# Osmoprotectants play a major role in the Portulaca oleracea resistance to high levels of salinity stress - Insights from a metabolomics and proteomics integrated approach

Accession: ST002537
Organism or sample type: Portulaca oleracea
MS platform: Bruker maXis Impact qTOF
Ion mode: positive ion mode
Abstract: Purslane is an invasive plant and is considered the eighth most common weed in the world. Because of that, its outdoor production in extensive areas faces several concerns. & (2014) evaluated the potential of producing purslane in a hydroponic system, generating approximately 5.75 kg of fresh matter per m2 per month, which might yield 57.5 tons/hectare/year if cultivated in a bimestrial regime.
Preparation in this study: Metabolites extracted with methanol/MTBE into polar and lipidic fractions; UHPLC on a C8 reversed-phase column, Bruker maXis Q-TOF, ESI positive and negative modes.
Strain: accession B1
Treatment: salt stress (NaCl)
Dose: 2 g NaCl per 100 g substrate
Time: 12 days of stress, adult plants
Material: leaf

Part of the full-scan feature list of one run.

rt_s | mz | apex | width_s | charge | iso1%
939 | 738.4 | 1.3e3 | 3 | - | -
939 | 634.5 | 1.2e3 | 6 | - | -
939 | 615.5 | 1.5e3 | 3 | - | -
939 | 96.0 | 2.7e3 | 53 | - | -
939 | 569.4 | 2.5e3 | 25 | - | -
939 | 585.4 | 1.8e3 | 10 | - | -
940 | 424.4 | 1.5e3 | 3 | - | -
940 | 707.5 | 1.3e3 | 3 | - | -
940 | 694.4 | 2.4e3 | 5 | 1 | 45
940 | 344.3 | 2.1e3 | 3 | - | -
940 | 263.2 | 2.0e3 | 6 | - | -
941 | 635.4 | 2.8e3 | 3 | - | -
941 | 113.1 | 1.3e3 | 4 | - | -
941 | 407.3 | 1.3e3 | 2 | - | -
941 | 226.2 | 1.5e3 | 2 | - | -
941 | 421.3 | 1.5e3 | 5 | - | -
941 | 651.4 | 1.8e3 | 3 | - | -
941 | 659.5 | 1.6e3 | 5 | - | -
942 | 134.0 | 1.8e3 | 5 | - | -
942 | 655.3 | 1.8e3 | 4 | - | -
942 | 393.3 | 2.2e3 | 6 | - | -
942 | 571.5 | 2.1e3 | 7 | - | -
942 | 551.6 | 1.8e3 | 40 | - | -
942 | 421.3 | 1.7e3 | 2 | - | -
942 | 549.4 | 1.3e3 | 4 | - | -
943 | 611.3 | 2.4e3 | 5 | - | -
943 | 644.5 | 1.9e3 | 6 | - | -
943 | 493.9 | 1.8e3 | 9 | - | -
943 | 144.0 | 1.6e3 | 25 | - | -
943 | 574.4 | 1.4e3 | 7 | - | -
943 | 605.4 | 1.9e3 | 6 | - | -
943 | 640.4 | 1.4e3 | 5 | - | -
943 | 649.5 | 1.3e3 | 2 | - | -
944 | 527.4 | 2.2e3 | 9 | - | -
944 | 663.5 | 2.5e3 | 26 | - | -
944 | 228.2 | 1.2e3 | 3 | - | -
945 | 261.9 | 1.5e3 | 3 | - | -
945 | 638.4 | 2.4e3 | 23 | - | -
945 | 474.3 | 1.6e3 | 2 | - | -
945 | 518.3 | 2.1e3 | 6 | - | -
945 | 569.4 | 1.8e3 | 3 | - | -
945 | 573.9 | 1.5e3 | 7 | - | -
945 | 577.4 | 1.5e3 | 4 | - | -
945 | 327.2 | 1.2e3 | 2 | - | -
945 | 620.4 | 1.2e3 | 2 | - | -
946 | 561.4 | 3.0e3 | 7 | - | -
946 | 549.4 | 1.1e3 | 2 | - | -
946 | 527.4 | 2.4e3 | 2 | - | -
946 | 401.3 | 2.2e3 | 2 | - | -
946 | 435.2 | 2.2e3 | 5 | - | -
946 | 524.3 | 1.5e3 | 4 | - | -
946 | 571.5 | 2.4e3 | 5 | - | -
946 | 533.3 | 1.6e3 | 3 | - | -
946 | 226.2 | 1.6e3 | 3 | - | -
947 | 336.3 | 2.0e3 | 4 | - | -
947 | 532.4 | 1.8e3 | 8 | - | -
947 | 169.0 | 1.6e3 | 4 | - | -
947 | 445.3 | 1.4e3 | 2 | - | -
947 | 474.3 | 1.0e3 | 3 | - | -
947 | 425.4 | 2.0e3 | 4 | - | -
947 | 640.4 | 1.6e3 | 6 | - | -
947 | 725.0 | 1.4e3 | 8 | - | -
947 | 489.3 | 2.1e3 | 5 | - | -
947 | 451.4 | 1.9e3 | 4 | - | -
947 | 530.4 | 1.8e3 | 3 | - | -
947 | 585.4 | 1.3e3 | 3 | - | -
947 | 477.8 | 1.3e3 | 5 | - | -
948 | 527.4 | 2.8e3 | 3 | - | -
948 | 421.3 | 2.9e3 | 3 | - | -
948 | 107.1 | 2.2e3 | 5 | - | -
948 | 371.2 | 1.5e3 | 4 | - | -
948 | 81.0 | 1.5e3 | 2 | - | -
948 | 393.3 | 1.4e3 | 2 | - | -
948 | 590.4 | 1.4e3 | 3 | - | -
948 | 383.3 | 1.4e3 | 2 | - | -
949 | 401.3 | 3.0e3 | 3 | - | -
949 | 445.3 | 2.4e3 | 4 | - | -
949 | 483.4 | 2.1e3 | 12 | - | -
949 | 283.2 | 1.2e3 | 2 | - | -
949 | 151.1 | 3.0e3 | 6 | - | -
949 | 702.5 | 2.6e3 | 18 | - | -
949 | 403.2 | 1.6e3 | 4 | - | -
949 | 636.0 | 2.3e3 | 26 | - | -
949 | 707.5 | 1.8e3 | 9 | - | -
949 | 134.0 | 1.7e3 | 5 | - | -
949 | 552.4 | 1.5e3 | 2 | - | -
950 | 532.4 | 1.9e3 | 2 | - | -
950 | 393.3 | 1.5e3 | 2 | - | -
950 | 98.5 | 1.6e3 | 5 | - | -
951 | 554.4 | 1.2e3 | 3 | - | -
951 | 527.4 | 2.9e3 | 3 | - | -
952 | 551.9 | 2.3e3 | 14 | - | -
952 | 659.5 | 1.9e3 | 9 | - | -
952 | 268.3 | 1.6e3 | 4 | - | -
952 | 370.3 | 2.2e3 | 5 | - | -
952 | 532.4 | 1.8e3 | 2 | - | -
952 | 679.4 | 1.7e3 | 10 | - | -
952 | 150.1 | 1.6e3 | 9 | - | -
952 | 549.4 | 1.6e3 | 6 | - | -
952 | 703.5 | 1.4e3 | 6 | - | -
